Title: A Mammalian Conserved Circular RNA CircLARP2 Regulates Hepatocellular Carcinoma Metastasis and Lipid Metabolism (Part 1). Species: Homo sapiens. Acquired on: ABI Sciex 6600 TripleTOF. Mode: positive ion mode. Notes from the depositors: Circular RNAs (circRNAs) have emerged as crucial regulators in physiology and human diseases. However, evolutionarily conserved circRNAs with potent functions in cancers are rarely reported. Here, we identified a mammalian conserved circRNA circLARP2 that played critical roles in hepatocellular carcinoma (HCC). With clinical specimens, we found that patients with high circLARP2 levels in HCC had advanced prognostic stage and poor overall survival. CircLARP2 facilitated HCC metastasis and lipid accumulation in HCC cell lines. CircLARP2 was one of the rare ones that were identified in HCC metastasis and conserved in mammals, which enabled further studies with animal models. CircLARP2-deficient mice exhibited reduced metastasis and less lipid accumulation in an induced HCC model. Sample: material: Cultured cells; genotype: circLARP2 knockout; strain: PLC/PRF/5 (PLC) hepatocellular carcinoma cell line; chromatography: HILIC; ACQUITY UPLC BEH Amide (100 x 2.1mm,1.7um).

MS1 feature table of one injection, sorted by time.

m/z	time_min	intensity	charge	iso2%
102.036	3.83	2.4e3	-	-
280.098	3.83	2.1e3	-	-
119.048	3.84	1.5e4	1	-
243.133	3.84	1.4e4	1	-
91.053	3.84	1.2e4	1	-
123.044	3.84	9.0e3	1	-
147.043	3.84	6.0e3	-	-
281.149	3.84	5.2e3	-	-
132.102	3.84	3.9e3	-	-
197.127	3.84	3.5e3	-	-
118.063	3.84	3.1e3	-	-
188.036	3.84	2.9e3	-	-
231.080	3.84	2.9e3	-	-
247.074	3.84	2.9e3	-	-
235.020	3.84	2.5e3	-	-
175.070	3.84	2.5e3	-	-
245.059	3.84	2.5e3	-	-
345.140	3.84	2.3e3	-	-
95.048	3.84	2.2e3	-	-
203.048	3.85	1.4e4	-	-
248.034	3.85	8.0e3	-	-
292.056	3.85	6.3e3	1	-
125.070	3.85	5.8e3	-	-
370.118	3.85	2.5e3	-	-
289.116	3.85	2.4e3	-	-
318.145	3.85	2.4e3	-	-
524.292	3.85	2.3e3	-	-
261.144	3.85	2.3e3	-	-
245.095	3.85	2.1e3	-	-
339.288	3.85	2.1e3	-	-
282.117	3.87	1.1e4	-	-
76.038	3.87	1.0e4	1	-
262.047	3.87	8.8e3	-	-
302.195	3.87	8.2e3	1	-
238.105	3.87	7.4e3	-	-
162.021	3.87	6.9e3	-	-
184.073	3.87	6.9e3	-	-
338.340	3.87	6.0e3	1	-
158.117	3.87	5.6e3	1	-
320.073	3.87	4.5e3	-	-
271.012	3.87	3.7e3	-	-
160.041	3.87	3.6e3	-	-
418.745	3.87	3.6e3	-	-
412.208	3.87	3.2e3	-	-
90.018	3.87	2.9e3	-	-
405.735	3.87	2.1e3	2	-
271.074	3.88	1.4e4	-	-
220.107	3.88	5.6e3	-	-
134.026	3.88	5.4e3	-	-
305.055	3.88	5.3e3	-	-
213.027	3.88	4.9e3	-	-
301.148	3.88	4.8e3	-	-
146.026	3.88	4.4e3	-	-
156.076	3.88	4.1e3	-	-
836.482	3.88	4.1e3	1	-
271.016	3.88	3.8e3	-	-
859.427	3.88	3.2e3	1	-
110.069	3.88	3.2e3	-	-
419.753	3.88	3.1e3	2	-
299.098	3.88	3.0e3	-	-
838.493	3.88	2.4e3	1	-
388.106	3.88	2.2e3	-	-
76.021	3.88	2.2e3	-	-
111.054	3.89	6.6e3	-	-
175.119	3.89	6.5e3	-	-
810.465	3.89	3.1e3	1	-
250.985	3.89	2.7e3	-	-
304.209	3.89	2.2e3	-	-
124.086	3.89	2.1e3	-	-
266.138	3.90	1.3e4	1	-
494.955	3.90	9.0e3	-	-
187.096	3.90	5.1e3	1	-
340.891	3.90	4.6e3	-	-
848.421	3.90	2.8e3	-	-
84.910	3.90	2.6e3	-	-
84.081	3.90	2.5e3	-	-
282.048	3.91	1.2e4	1	-
284.124	3.91	1.1e4	1	12
237.988	3.91	5.3e3	-	-
225.052	3.91	3.7e3	-	-
450.163	3.91	3.2e3	1	11
1103.652	3.91	2.6e3	1	40
264.966	3.91	2.4e3	-	-
355.151	3.91	2.2e3	-	-
394.944	3.92	8.7e3	-	-
886.379	3.92	8.0e3	1	30
524.297	3.92	4.1e3	1	-
526.309	3.92	2.6e3	1	-
341.302	3.92	2.5e3	-	-
196.072	3.92	2.4e3	-	-
232.168	3.93	7.7e3	1	-
339.105	3.93	2.5e3	-	-
440.141	3.93	2.4e3	-	-
912.395	3.93	2.2e3	1	57
314.813	3.93	2.1e3	-	-
368.868	3.95	1.4e4	1	63
550.911	3.95	9.7e3	-	-
406.949	3.95	7.9e3	-	-
678.896	3.95	7.3e3	-	-
806.884	3.95	5.6e3	-	-
